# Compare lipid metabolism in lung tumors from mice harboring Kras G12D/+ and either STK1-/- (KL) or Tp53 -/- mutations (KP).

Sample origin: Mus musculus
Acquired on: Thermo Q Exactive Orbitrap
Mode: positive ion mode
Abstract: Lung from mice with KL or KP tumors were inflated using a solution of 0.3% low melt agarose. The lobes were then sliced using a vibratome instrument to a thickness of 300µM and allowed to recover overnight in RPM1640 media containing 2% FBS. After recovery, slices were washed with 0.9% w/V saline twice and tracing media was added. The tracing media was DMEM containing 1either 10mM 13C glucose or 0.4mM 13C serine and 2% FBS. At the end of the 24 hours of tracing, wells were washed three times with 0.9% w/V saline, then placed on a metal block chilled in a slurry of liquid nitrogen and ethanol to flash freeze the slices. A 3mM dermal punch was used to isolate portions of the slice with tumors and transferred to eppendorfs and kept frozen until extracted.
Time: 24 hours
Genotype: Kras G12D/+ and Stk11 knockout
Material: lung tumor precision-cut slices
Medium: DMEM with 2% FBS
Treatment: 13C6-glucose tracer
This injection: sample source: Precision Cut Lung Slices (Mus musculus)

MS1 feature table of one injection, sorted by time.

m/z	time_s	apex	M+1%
1607.212	740	1.5e6	-
764.521	740	1.4e6	-
524.466	740	1.2e6	-
688.527	740	1.1e6	-
836.543	740	1.1e6	-
932.864	740	9.4e5	-
522.459	740	9.1e5	-
538.519	740	8.8e5	-
1536.132	741	2.2e6	-
1563.200	741	1.0e6	76
773.588	741	7.0e5	-
1584.138	742	1.5e6	119
697.591	742	1.5e6	-
1503.096	742	1.3e6	-
822.745	742	1.0e6	-
948.783	742	9.2e5	-
765.640	742	7.8e5	-
861.668	742	2.9e6	43
1550.190	742	2.2e6	-
994.785	742	2.0e6	78
521.456	742	1.6e6	-
1602.187	742	1.2e6	117
580.493	742	1.1e6	-
1588.202	742	8.3e5	-
855.671	742	7.0e5	-
1568.162	743	4.6e6	107
1628.199	743	2.9e6	140
745.622	743	2.2e6	55
1581.202	743	1.8e6	-
846.641	743	1.6e6	-
853.664	743	1.5e6	-
1539.149	743	1.4e6	-
1558.118	743	1.3e6	135
1632.219	743	1.0e6	-
949.725	743	1.0e6	-
611.540	743	8.3e5	-
870.657	743	7.8e5	-
732.589	743	5.0e6	-
1668.194	743	4.1e6	93
856.582	743	3.0e6	50
1542.087	743	2.1e6	95
744.603	743	1.9e6	-
974.817	743	1.5e6	-
802.626	743	9.5e5	-
804.592	744	3.0e6	-
849.650	744	2.9e6	72
1626.146	744	2.9e6	133
807.604	744	2.8e6	61
1552.127	744	2.7e6	95
805.596	744	2.6e6	-
800.558	744	2.6e6	54
798.600	744	2.6e6	59
630.509	744	2.4e6	44
1526.111	744	1.8e6	60
847.643	744	1.6e6	-
848.646	744	1.6e6	-
1516.073	744	1.6e6	98
826.776	744	1.0e6	-
1584.217	744	9.8e5	-
1608.218	744	9.5e5	-
925.804	744	8.8e5	-
1584.097	744	2.9e6	96
814.535	744	2.6e6	46
806.600	744	2.5e6	-
633.519	744	2.1e6	48
1580.199	744	1.8e6	-
778.564	744	1.7e6	-
1587.109	744	1.7e6	67
1529.128	744	1.1e6	-
753.731	744	8.2e5	-
1542.145	744	7.6e5	-
928.832	744	7.0e5	-
1006.880	744	6.6e5	-
651.535	745	2.6e6	57
1604.200	745	2.4e6	81
1562.147	745	2.0e6	107
802.586	745	1.1e6	67
1602.146	745	6.8e6	104
832.582	745	6.4e6	48
827.657	745	4.5e6	65
1551.192	745	1.4e6	-
910.631	745	1.3e6	56
1521.104	745	1.2e6	-
1540.153	745	9.9e5	-
1614.233	745	7.8e5	-
1544.162	746	6.6e6	81
751.594	746	5.6e6	48
826.654	746	3.8e6	-
824.647	746	3.3e6	-
822.641	746	2.7e6	-
1518.085	746	2.0e6	-
809.611	746	1.7e6	-
831.670	746	1.4e6	-
1609.228	746	9.1e5	-
1635.240	746	9.1e5	-
1560.096	746	5.1e6	90
825.650	746	4.3e6	-
823.644	746	3.2e6	-
776.616	746	8.8e5	-
1311.851	746	7.5e5	-
780.591	747	4.1e6	-
1549.185	747	3.0e6	-
807.671	747	1.7e6	-
1552.165	747	1.4e6	-
1584.168	747	1.4e6	-
776.579	747	7.6e5	-
803.657	747	5.6e6	-
801.650	747	4.8e6	-
860.615	747	3.1e6	-
797.637	747	2.5e6	-
1540.112	747	2.3e6	-
1494.086	747	2.2e6	-
796.632	747	2.0e6	-
723.590	747	1.8e6	-
1519.091	747	1.8e6	-
795.630	747	1.6e6	-
1610.238	747	1.1e6	85
1537.194	747	9.2e5	131
1522.110	747	7.1e5	-
627.534	748	6.8e6	43
802.654	748	4.0e6	-
778.572	748	1.9e6	-
779.591	748	1.3e6	-
1503.118	748	1.2e6	-
1467.151	748	7.2e5	-
800.647	748	4.1e6	-
799.644	748	3.8e6	-
798.640	748	3.0e6	-
1478.153	748	2.5e6	96
819.630	748	1.4e6	-
1540.208	748	1.3e6	-
1544.221	748	1.2e6	-
1542.217	748	1.1e6	-
1486.120	749	7.2e6	98
724.593	749	6.0e6	48
805.664	749	4.3e6	35
722.586	749	3.7e6	-
1583.162	749	3.3e6	-
1452.136	749	2.8e6	-
784.607	749	2.8e6	74
804.660	749	2.6e6	-
606.509	749	1.6e6	56
1495.091	749	1.4e6	-
627.511	749	1.2e6	-
609.519	749	1.2e6	-
1516.209	749	1.1e6	85
778.588	749	9.4e5	-
1522.228	749	8.0e5	-
1514.195	749	7.8e5	-
1539.199	749	7.4e5	-
726.600	749	7.0e6	67
1512.096	749	6.0e6	96
781.596	749	2.4e6	-
861.619	749	1.8e6	-
1541.117	749	1.5e6	-
1492.074	749	1.4e6	88
1502.114	749	1.2e6	-
790.535	750	4.5e6	48
603.534	750	2.5e6	29
783.606	750	2.4e6	-
1462.120	750	2.2e6	94
1536.197	750	9.7e5	-
1444.178	750	8.4e5	-
1595.248	750	7.8e5	-
1498.162	750	7.7e5	-
1508.184	750	6.4e6	65
582.509	750	4.2e6	-
740.558	750	3.8e6	51
1453.140	750	2.4e6	-
728.559	750	2.3e6	50
818.568	750	1.3e6	-
1446.181	750	1.1e6	102
767.539	750	9.7e5	-
551.485	750	7.6e5	-
585.519	751	3.6e6	37
547.472	751	3.4e6	36
1337.867	751	2.6e6	86
844.584	751	2.3e6	61
886.631	751	2.2e6	69
889.641	751	1.0e6	-
1533.193	751	3.3e6	61
1489.138	751	2.8e6	62
1450.196	751	1.4e6	67
760.656	751	1.3e6	-
756.592	751	1.3e6	-
714.543	751	1.2e6	-
757.596	751	1.2e6	-
752.727	751	1.1e6	-
1607.172	751	7.4e5	-
736.643	752	5.8e6	71
656.524	752	3.1e6	47
659.534	752	3.0e6	47
550.482	752	2.4e6	-
747.681	752	1.9e6	43
863.789	752	1.7e6	-
759.604	752	1.2e6	-
1465.136	752	1.2e6	-
1448.188	752	9.1e5	-
742.618	752	8.5e5	-
750.690	752	8.0e5	-
